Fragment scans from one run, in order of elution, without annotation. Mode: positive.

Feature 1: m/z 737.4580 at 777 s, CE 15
713.5993;60
678.1407;67
672.0107;85
665.4031;47
663.4123;63
647.3344;47
645.7416;49
640.6931;67
615.0356;50
570.3450;63
545.0045;53
514.3289;49
457.2704;100
129.0842;48

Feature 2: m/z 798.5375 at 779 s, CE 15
798.5344;100
758.4680;18
750.1155;16
740.4580;53
739.4850;26
739.4666;46
739.4547;32
738.4486;17
715.6338;17
615.4681;16
578.5231;16
483.3033;15
469.2989;16
365.2122;15

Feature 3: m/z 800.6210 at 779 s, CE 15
792.6989;66
772.1497;50
755.9777;57
742.4669;36
695.0984;71
651.4032;43
513.9868;42
511.3174;49
499.2952;47
493.9784;36
441.6979;100
368.7118;71
194.1198;53
89.0610;47

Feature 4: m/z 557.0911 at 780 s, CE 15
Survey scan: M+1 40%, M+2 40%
557.0967;100
535.9788;19
528.6028;20
520.3533;19
515.4143;16
448.3600;13
157.8649;13
150.9768;8

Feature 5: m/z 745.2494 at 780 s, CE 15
696.4227;98
652.6201;53
631.8887;78
593.4566;59
591.5366;44
582.1036;43
569.1842;62
558.6725;49
543.2375;43
530.8245;100
519.6605;46
506.9059;73
475.7982;43
184.0729;56

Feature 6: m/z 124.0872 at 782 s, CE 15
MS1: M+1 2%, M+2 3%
124.0850;100
120.9317;55
99.9170;39
97.9896;36
95.9893;39
92.0648;42
89.0444;78
70.8913;43
65.9230;44
63.9516;49
59.0496;45
56.9022;75
55.0536;61
54.9745;34

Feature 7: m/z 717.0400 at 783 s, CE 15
715.4420;69
714.8453;70
706.1692;62
687.3972;100
671.0014;69
665.2201;70
659.3998;77
613.6310;75
603.8698;92
536.9706;93
393.7488;73
195.1118;70
133.0903;72
129.0720;65

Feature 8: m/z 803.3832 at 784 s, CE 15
792.7963;56
778.1068;53
776.7477;27
748.9631;32
746.7954;39
675.0199;39
663.1089;46
638.3894;33
598.8632;33
516.3250;100
499.2971;32
443.7802;35
354.6861;39
160.1400;28

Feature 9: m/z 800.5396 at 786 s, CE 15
800.5336;100
790.2766;87
789.0029;36
771.6218;71
740.4649;50
709.4468;37
665.1810;62
655.0797;36
646.0762;36
446.2746;75
407.2051;36
352.3349;46
313.9966;50
312.2954;59

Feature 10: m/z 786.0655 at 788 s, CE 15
775.7308;5
758.4975;15
757.8055;11
753.9623;4
744.4796;5
649.4035;8
621.1345;6
568.7617;4
523.3181;4
469.9478;8
395.9201;4
184.0734;100
124.9977;6
86.0957;7

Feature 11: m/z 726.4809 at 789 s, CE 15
708.6746;50
681.4509;36
670.5205;49
619.9803;100
610.8773;58
591.5707;72
548.8398;34
544.1810;55
542.4821;52
496.9044;70
472.2780;48
419.2361;35
417.2474;39
90.0632;37

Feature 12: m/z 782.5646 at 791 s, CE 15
782.5610;100
781.0193;10
775.7639;10
724.4921;16
723.5031;10
723.4880;35
600.5089;16
599.4973;55
593.5908;9
578.5182;14
577.5123;12
566.3478;9
488.9019;9
146.9818;13

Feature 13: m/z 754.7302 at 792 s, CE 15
753.1342;34
748.0629;51
730.7371;100
705.1040;30
691.6152;37
688.6763;86
686.4218;32
678.4361;29
662.8096;31
585.6313;47
566.3492;42
556.3517;35
417.2413;55
146.9821;31

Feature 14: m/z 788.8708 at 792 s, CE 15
787.0129;36
781.7676;31
780.2141;38
772.4749;51
762.5768;35
753.6935;31
738.4529;40
727.9040;33
645.0020;27
599.5768;30
586.4830;27
556.6859;27
378.8967;29
184.0720;100

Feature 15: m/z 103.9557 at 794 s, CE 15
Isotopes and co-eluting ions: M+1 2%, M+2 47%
92.8954;42
91.9310;68
83.0194;75
80.8791;70
75.0036;60
74.0595;49
71.0060;46
64.0691;47
63.0623;100
57.0622;47
56.9086;33
54.0307;60
54.0048;60
53.9935;34

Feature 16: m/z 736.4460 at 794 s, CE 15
727.6091;52
723.8588;41
722.3280;38
718.8992;60
712.5753;70
710.3498;44
703.8192;100
686.6809;61
660.7409;49
637.8986;43
570.5985;37
519.9315;55
496.6041;74
496.1579;71

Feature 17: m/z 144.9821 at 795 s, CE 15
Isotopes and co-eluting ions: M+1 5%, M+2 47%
133.0749;8
115.0535;9
105.9549;47
105.9509;6
103.9562;100

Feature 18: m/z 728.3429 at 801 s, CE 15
728.3459;100
726.6411;94
722.7798;64
721.4567;100
717.9551;60
715.5532;89
713.9020;70
712.2350;68
710.6794;54
677.2068;71
674.3544;55
643.4109;56
618.2604;78
589.1771;60

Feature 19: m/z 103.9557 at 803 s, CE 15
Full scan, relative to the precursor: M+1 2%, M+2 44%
92.3182;23
85.5296;31
77.2442;19
76.2479;100
71.8776;22

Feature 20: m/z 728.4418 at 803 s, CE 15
723.4433;52
722.1365;52
722.1104;47
721.6058;85
720.2294;53
717.7617;50
716.8962;100
710.5459;69
709.1648;99
705.3147;68
668.8514;40
652.1171;40
631.3884;52
504.0631;40

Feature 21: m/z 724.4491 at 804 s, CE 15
724.4525;68
722.0981;97
721.1333;72
720.9623;67
712.1747;62
709.6099;66
703.2889;65
697.8619;74
696.8591;100
666.4810;86
650.2070;67
600.5006;63
580.7661;61
542.4789;80

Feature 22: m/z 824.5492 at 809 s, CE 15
817.9855;100
810.1871;62
808.1412;77
787.4349;93
776.0231;66
751.0142;63
670.9872;69
588.7411;73
578.6038;64
529.0551;71
469.2251;62
369.9636;61
120.0807;88
84.0813;65

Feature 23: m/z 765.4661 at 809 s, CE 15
744.7462;70
735.5984;58
731.6628;80
696.3423;63
694.3005;65
670.9296;65
641.9688;56
641.0473;64
596.1119;66
568.6255;73
452.5146;73
428.1841;100
426.0339;55
86.0949;55

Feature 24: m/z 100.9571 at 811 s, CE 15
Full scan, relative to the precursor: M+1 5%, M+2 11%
92.4306;74
89.0856;65
81.6298;96
56.4095;100
55.7948;70

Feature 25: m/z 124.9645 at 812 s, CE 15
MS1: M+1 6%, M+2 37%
116.5286;12
115.9118;100
110.9876;9
83.5713;15

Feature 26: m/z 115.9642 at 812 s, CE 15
80.0465;100
79.9476;52

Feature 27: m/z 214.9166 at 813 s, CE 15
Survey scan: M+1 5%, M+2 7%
208.0192;35
192.8721;51
189.0721;40
174.9623;40
170.0993;45
134.9536;80
133.9539;40
133.0751;33
132.9533;100
131.9292;33
128.8968;29
97.9506;43
82.9282;29
77.0174;55

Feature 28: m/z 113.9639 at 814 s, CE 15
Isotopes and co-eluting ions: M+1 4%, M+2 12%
109.0546;13
92.9251;11
90.9750;11
83.0852;37
78.9477;11
78.0697;23
77.0991;20
73.9836;69
73.0475;16
72.9833;23
72.0954;100
68.0115;15
61.9271;44
56.9096;19

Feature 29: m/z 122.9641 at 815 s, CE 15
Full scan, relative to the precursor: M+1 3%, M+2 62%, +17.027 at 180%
108.9638;100
51.5867;89

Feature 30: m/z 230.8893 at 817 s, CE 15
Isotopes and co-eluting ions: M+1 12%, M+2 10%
218.8239;14
191.9368;16
179.0793;13
170.9272;39
168.9229;14
168.1552;18
151.1923;13
150.9142;60
135.8729;18
134.8986;12
133.9032;18
132.9036;100
131.0595;16
130.9098;22

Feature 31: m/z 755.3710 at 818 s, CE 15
663.3083;36
647.6290;39
644.8600;61
624.1113;45
617.1102;57
590.4711;56
549.1100;37
545.5500;54
480.6725;51
284.1747;40
263.1220;37
221.0749;47
217.0942;34
184.0748;100

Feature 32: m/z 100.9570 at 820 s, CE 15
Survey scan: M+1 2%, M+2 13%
94.2824;55
85.5752;30
73.8013;100
63.5030;30
57.4856;30

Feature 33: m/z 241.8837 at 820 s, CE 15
219.8351;63
204.8360;54
188.8606;56
171.8591;82
157.8774;70
156.8888;70
146.8878;100
144.8877;54
139.8892;74
119.1018;49
116.9637;58
114.9456;53
113.9408;53
101.9502;67

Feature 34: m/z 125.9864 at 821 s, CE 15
116.6215;100

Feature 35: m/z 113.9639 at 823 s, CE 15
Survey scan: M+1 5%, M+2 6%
99.9300;64
99.8622;64
60.0136;96
52.0458;100
50.9446;86

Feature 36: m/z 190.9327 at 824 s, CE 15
161.1313;75
154.8970;97
132.9012;92
131.9278;71
112.9545;71
109.9718;84
107.9305;100
104.9605;88
72.0077;66
71.9298;66
68.9432;93

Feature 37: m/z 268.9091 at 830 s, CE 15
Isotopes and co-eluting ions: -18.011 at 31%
238.8507;41
210.8829;79
209.8270;40
187.8813;100
183.9358;44
169.8708;40
168.8952;46
155.8594;86
149.9027;45
132.9055;55
126.0461;44
112.8989;43
84.9747;54
74.0984;52

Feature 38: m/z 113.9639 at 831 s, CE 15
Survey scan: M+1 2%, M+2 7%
113.9646;27
104.0985;59
101.0795;30
90.9635;100
75.0346;30
69.9866;23

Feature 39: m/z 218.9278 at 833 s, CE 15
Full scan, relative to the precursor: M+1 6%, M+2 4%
217.0858;44
211.7964;51
182.0039;46
177.0496;56
176.9000;49
150.9630;100
143.0724;67
138.9611;60
136.9319;49
128.0633;46
120.9504;52
119.8639;70
116.9495;63
111.8897;46

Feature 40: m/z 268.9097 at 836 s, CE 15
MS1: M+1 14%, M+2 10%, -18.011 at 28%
229.8644;30
228.8880;33
210.8743;37
202.9535;29
170.8710;28
155.8581;38
150.9153;52
148.9244;24
139.8639;100
136.8762;35
134.8979;24
132.9045;41
124.8804;39
81.9500;43

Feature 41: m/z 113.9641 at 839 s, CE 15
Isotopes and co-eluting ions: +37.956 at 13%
107.0767;73
100.9425;81
95.9483;69
85.0573;85
62.0283;100
61.0013;65

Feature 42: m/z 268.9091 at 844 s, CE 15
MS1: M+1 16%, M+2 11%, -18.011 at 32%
236.8253;44
204.8398;70
204.2141;99
199.8811;100
198.9268;58
172.8623;39
172.8581;49
156.8908;39
153.8716;46
150.9160;52
149.9061;49
140.8751;36
132.9032;36
132.8458;34

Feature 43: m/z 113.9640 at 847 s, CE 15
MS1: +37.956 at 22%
109.9535;38
100.8685;40
94.0128;33
88.0032;61
79.0605;100
59.0497;32
53.0327;57

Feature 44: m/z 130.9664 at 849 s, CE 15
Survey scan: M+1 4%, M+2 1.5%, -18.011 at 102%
97.9548;100

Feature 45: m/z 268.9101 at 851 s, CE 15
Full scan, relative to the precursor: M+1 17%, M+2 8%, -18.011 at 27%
265.1679;58
212.8677;63
192.9143;58
190.8733;73
173.8404;64
172.8628;98
166.9318;100
159.8871;80
153.8675;83
150.9164;59
149.9046;90
144.8663;73
132.9046;58
128.8705;81

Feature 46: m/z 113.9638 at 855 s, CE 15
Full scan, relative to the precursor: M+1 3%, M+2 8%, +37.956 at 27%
110.5712;71
108.3170;81
101.3909;65
97.7258;68
92.7965;60
91.4227;81
88.6817;81
84.6672;68
83.5274;65
75.3251;61
68.8308;83
64.1359;100
63.9872;64
58.4599;52

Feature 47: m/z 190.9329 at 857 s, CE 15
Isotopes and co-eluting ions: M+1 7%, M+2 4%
170.9122;16
168.9220;16
165.0880;15
164.9455;11
164.0725;21
152.9053;14
150.9127;21
143.8590;12
132.9054;100
130.9658;12
101.0175;12

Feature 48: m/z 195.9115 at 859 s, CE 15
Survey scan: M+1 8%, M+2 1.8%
184.1775;60
173.1212;30
156.9740;21
152.1969;35
150.9106;28
148.9138;19
139.0030;44
132.9024;23
124.8949;24
120.9543;100
116.9261;30
109.0595;19
109.0534;18
72.9379;28

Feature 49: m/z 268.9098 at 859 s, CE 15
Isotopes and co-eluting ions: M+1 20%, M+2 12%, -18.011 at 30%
266.9590;66
264.8052;54
228.8978;42
212.8835;60
211.8799;42
210.8795;86
199.8732;76
179.8839;100
177.8710;60
171.8519;43
163.8717;48
155.8605;96
134.8899;51
132.9010;87

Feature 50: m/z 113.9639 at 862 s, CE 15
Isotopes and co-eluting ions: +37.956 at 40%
113.9637;52
105.1436;38
101.0403;100
101.0272;36
71.9032;76
64.9235;57
58.0492;64

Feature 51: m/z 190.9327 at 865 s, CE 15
152.9043;25
151.9475;32
151.0985;28
150.9082;43
135.0592;23
135.0436;35
134.9016;40
132.9035;100
118.9212;54
115.9422;66
113.9647;49
108.9729;47
86.9516;60
73.9467;28

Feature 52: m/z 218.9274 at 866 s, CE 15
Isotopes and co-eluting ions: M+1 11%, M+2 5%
217.0903;100
203.8269;40
198.8336;41
194.9092;75
168.1093;51
156.9367;75
151.9194;35
143.0711;44
136.9303;32
133.9135;33
132.9025;35
118.9207;30
115.0535;38
92.0515;30

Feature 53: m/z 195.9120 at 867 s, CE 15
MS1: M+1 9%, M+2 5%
188.0018;47
179.1346;44
178.1503;50
140.9640;45
134.0890;73
127.9931;55
117.9336;42
113.9637;42
106.1251;100
100.9616;42
84.8851;52
71.9274;87
61.9728;63
52.0662;38

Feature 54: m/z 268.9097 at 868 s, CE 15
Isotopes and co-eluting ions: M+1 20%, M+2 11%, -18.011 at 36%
264.7704;17
227.8786;16
224.1076;21
221.1467;28
210.8811;47
192.8705;100
183.9380;23
180.8441;28
172.9380;17
172.8623;49
150.9136;18
149.9078;24
132.9055;34
93.9750;22

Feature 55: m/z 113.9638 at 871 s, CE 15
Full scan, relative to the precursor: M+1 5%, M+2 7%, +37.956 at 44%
50.1161;100

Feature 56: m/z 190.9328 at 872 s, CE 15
184.0767;15
155.8651;11
150.9147;100
149.9052;15
147.0466;11
141.9654;12
136.0480;22
134.9264;21
133.9052;25
132.9062;60
116.0595;15
115.9672;20
113.9512;11
107.0500;47

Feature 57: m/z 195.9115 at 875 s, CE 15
185.8522;48
169.1453;39
155.0886;43
151.9275;42
140.1672;38
138.9678;66
138.9629;100
137.1535;29
120.9552;34
110.0708;35
98.1186;23
93.9201;35
79.9013;20
66.0604;22

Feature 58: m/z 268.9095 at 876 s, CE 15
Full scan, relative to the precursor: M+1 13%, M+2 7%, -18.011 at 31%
256.0668;41
212.8691;46
211.8799;45
211.8745;47
197.8509;64
192.8688;51
189.8892;38
168.8846;44
165.8446;37
152.9934;42
149.9058;100
132.9030;86
112.9019;43
54.0703;39

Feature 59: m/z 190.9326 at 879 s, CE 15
181.1264;37
180.1731;47
168.9266;34
168.8162;39
155.1429;40
150.9787;48
150.9165;79
135.0475;85
132.9749;36
132.9063;100
122.1028;43
112.9105;79
103.9603;43
73.9450;39

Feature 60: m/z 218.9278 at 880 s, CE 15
191.0021;67
189.9264;47
184.8989;76
165.0685;53
151.9155;62
149.9248;44
149.9092;44
133.9104;100
132.9131;71
132.9031;75
130.9220;62
122.9495;47
111.8943;55
55.9345;43

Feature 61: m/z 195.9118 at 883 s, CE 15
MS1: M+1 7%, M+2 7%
180.8874;46
178.1862;43
176.9010;52
156.9616;57
155.0837;100
152.9043;82
147.0206;43
138.9482;61
136.9323;45
125.8592;46
120.9529;59
114.9318;39
89.9401;57
89.1119;50

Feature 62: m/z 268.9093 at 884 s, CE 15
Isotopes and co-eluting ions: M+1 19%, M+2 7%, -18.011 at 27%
228.9251;19
214.8814;20
210.8805;100
208.8598;24
201.8657;63
192.8731;25
192.8677;22
190.8785;24
182.9400;25
171.8567;18
155.8626;21
149.9060;23
125.0191;30
96.9905;30

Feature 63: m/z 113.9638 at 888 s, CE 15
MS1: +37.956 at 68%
71.1275;100

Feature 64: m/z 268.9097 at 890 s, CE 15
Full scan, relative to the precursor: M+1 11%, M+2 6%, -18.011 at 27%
211.8913;66
210.8800;62
210.8736;39
196.8763;100
192.8729;48
190.8949;40
169.9422;40
169.8710;43
139.8847;78
113.8589;68
105.0361;100
72.9408;66
68.0480;49
52.9871;45

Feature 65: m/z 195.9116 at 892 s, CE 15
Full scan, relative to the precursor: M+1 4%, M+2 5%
186.8093;38
170.2041;38
161.2047;38
156.9686;64
156.9631;54
136.0480;34
128.9008;44
124.9034;72
122.9524;28
120.9557;100
120.9385;44
118.9141;42
89.9405;48
72.9371;30

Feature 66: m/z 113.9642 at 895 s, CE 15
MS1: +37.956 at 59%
111.2896;100
105.9890;44
94.0819;32
89.7111;34
88.8324;28
82.2475;60
77.7492;25
73.3688;42
71.4314;80
65.4624;45
59.8904;23
58.7846;24
57.2712;32
57.1774;71

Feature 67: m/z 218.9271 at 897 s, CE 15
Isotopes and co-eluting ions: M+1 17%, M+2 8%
213.8569;24
196.9024;44
186.1328;49
178.0746;26
176.8954;29
173.0495;54
158.9217;26
151.9230;98
149.9050;27
142.0639;28
133.9128;100
118.9184;33
117.9107;38
116.9532;43

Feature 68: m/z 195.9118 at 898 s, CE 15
194.0062;46
183.9612;47
169.8483;46
163.1348;100
161.9402;79
159.8105;86
126.8918;44
120.9528;81
118.9327;63
111.9869;65
109.1030;93
101.0308;44
87.9325;81
54.0020;82

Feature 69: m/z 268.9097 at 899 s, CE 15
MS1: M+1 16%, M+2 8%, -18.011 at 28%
230.8878;38
210.8838;48
199.8617;27
193.8734;31
190.0077;92
180.8663;36
168.8686;51
149.9090;56
135.9135;27
134.9017;30
133.1408;64
132.9038;100
130.9133;32
109.9705;30

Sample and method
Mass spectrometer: Waters SYNAPT G2-S
